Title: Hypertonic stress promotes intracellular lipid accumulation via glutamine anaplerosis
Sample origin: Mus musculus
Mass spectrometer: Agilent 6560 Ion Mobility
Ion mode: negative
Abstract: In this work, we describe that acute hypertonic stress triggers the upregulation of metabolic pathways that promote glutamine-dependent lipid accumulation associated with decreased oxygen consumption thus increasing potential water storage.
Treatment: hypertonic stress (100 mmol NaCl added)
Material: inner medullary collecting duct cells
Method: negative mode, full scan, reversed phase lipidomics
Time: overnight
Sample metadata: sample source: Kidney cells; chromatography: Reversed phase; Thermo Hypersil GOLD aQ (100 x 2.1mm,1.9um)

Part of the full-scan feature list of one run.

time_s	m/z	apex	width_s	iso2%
934	800.6176	4.0e5	13	15
934	924.6753	4.0e4	7	-
935	856.6890	9.2e5	7	-
935	810.6817	3.4e4	8	-
936	805.7606	2.6e4	32	-
937	747.7231	8.4e4	9	21
937	860.6877	5.6e4	16	-
937	770.6063	2.6e4	10	-
939	712.6460	5.6e4	7	-
939	984.7415	3.5e4	7	-
941	680.6201	2.0e5	7	11
941	834.6679	3.2e4	14	-
944	871.6846	6.2e4	22	-
946	678.6409	4.2e4	8	-
947	845.6741	3.6e5	16	-
952	1191.7803	2.6e4	23	-
953	810.6378	5.1e4	9	-
953	986.7573	4.5e4	11	-
953	814.6329	2.6e4	8	-
955	784.6225	3.1e5	8	-
955	960.7421	8.0e4	7	22
955	720.6517	4.4e4	11	-
958	112.9854	1.3e5	172	-
958	648.6301	6.0e4	7	-
958	684.6065	4.4e4	6	37
958	711.6252	4.3e4	6	-
959	694.6362	3.3e6	6	11
959	762.6227	5.7e4	6	-
959	812.6520	2.8e4	11	-
960	833.7959	3.6e4	19	-
961	786.6376	1.9e5	9	16
961	898.6897	3.8e4	14	21
962	885.7066	8.5e4	18	19
963	872.6752	3.3e5	16	17
963	914.6836	1.7e5	14	18
965	846.6604	7.9e5	18	15
965	888.6696	1.9e5	21	17
965	927.6780	1.4e5	21	17
965	1661.3489	3.0e4	13	54
966	859.6914	3.3e6	17	14
966	1674.3794	5.0e4	14	62
967	1004.7681	5.0e4	7	-
968	759.7593	8.5e4	11	22
970	828.6486	2.5e5	8	16
970	821.6469	4.9e4	26	-
972	1037.7787	2.6e4	11	-
973	789.7695	5.1e4	10	24
973	1011.7625	3.0e4	10	-
974	820.6432	1.0e5	26	-
975	708.6522	2.8e4	7	-
976	980.7678	3.7e4	9	-
977	954.7525	6.4e4	8	22
983	988.7731	3.9e4	9	-
990	722.6673	2.6e4	8	-
993	964.7733	2.9e4	11	-
995	938.7577	7.8e4	7	-
1000	801.8061	4.6e4	12	-
1000	940.7699	3.0e4	12	-
1004	982.7840	1.6e5	7	22
1004	831.8158	3.2e4	13	26
1021	1421.9465	3.0e4	17	-
1023	966.7894	2.9e4	9	-
1032	1397.9474	7.9e4	17	-
1032	843.8532	2.7e4	23	-
1033	1371.9320	8.4e4	17	40
1033	1423.9616	4.3e4	31	-
1034	900.7056	2.8e4	26	-
1035	916.7006	5.9e4	25	21
1039	874.6904	9.2e4	31	17
1044	1449.9768	2.7e4	34	-
1058	1425.9787	1.6e5	20	-
1058	1451.9933	4.8e4	27	-
1059	1399.9635	2.5e5	20	40
1059	473.2821	4.4e4	26	-
1064	1373.9463	4.0e4	23	38
1076	248.9730	1.8e5	378	-
1077	1413.9785	2.7e4	17	41
1082	593.4092	3.6e4	37	-
1089	1454.0096	6.6e4	23	43
1090	1427.9944	2.0e5	23	42
1094	473.2822	4.5e4	132	-
1096	1401.9778	8.9e4	25	38
1131	1456.0254	4.5e4	28	45
1136	1431.0145	3.8e4	31	20
1144	1403.9941	4.7e4	31	-
1185	1174.0356	3.0e4	9	-
1352	113.0608	2.9e4	512	-
1368	810.5270	3.6e4	14	-
1368	872.6374	3.0e4	14	19
1369	844.6062	4.7e4	16	17
1370	788.5445	2.6e5	18	13
1370	816.5750	3.1e4	17	14
1370	842.5908	2.6e4	17	-
1371	158.9755	6.4e4	29	-
1371	760.5130	4.3e4	18	14
1373	666.5092	2.8e4	26	-
1401	130.9659	3.7e4	27	-
1402	174.9556	3.8e4	28	-
1407	180.9732	3.3e4	29	-
